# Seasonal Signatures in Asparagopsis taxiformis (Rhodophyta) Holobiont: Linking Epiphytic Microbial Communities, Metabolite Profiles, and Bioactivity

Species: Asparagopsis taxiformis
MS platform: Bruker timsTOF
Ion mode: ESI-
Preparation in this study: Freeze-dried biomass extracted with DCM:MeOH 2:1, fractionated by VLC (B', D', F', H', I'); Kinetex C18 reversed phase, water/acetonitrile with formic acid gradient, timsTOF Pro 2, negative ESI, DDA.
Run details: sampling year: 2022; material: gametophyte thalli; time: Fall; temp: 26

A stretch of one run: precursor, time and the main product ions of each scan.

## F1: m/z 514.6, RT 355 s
(126.9, 100) | (360.8, 13) | (341.1, 10)
(308.8, 9) | (104.6, 8) | (377.2, 7)

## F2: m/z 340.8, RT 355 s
(126.9, 100)

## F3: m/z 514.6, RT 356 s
(126.9, 100) | (396.0, 8) | (193.0, 7)

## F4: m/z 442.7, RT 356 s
(126.9, 100)

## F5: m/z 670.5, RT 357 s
(126.9, 100) | (390.7, 58) | (308.8, 43)
(388.7, 34) | (508.6, 29) | (370.7, 21)
(310.8, 19) | (510.7, 19) | (290.1, 18)
(116.9, 18) | (427.7, 18) | (170.8, 17)
(270.9, 16) | (372.7, 16)

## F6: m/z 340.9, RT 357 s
(138.0, 100)

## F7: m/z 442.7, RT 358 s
(126.9, 100)

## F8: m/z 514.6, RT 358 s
(126.9, 100)

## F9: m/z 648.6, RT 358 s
(126.9, 100) | (490.8, 32) | (410.8, 23)
(648.6, 17) | (408.8, 17)

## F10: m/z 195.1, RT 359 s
(195.1, 100)

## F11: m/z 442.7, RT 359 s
(126.9, 100) | (334.9, 71) | (174.9, 60)

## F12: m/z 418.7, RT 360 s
(126.9, 100) | (108.5, 8) | (286.7, 8)
(160.8, 7)
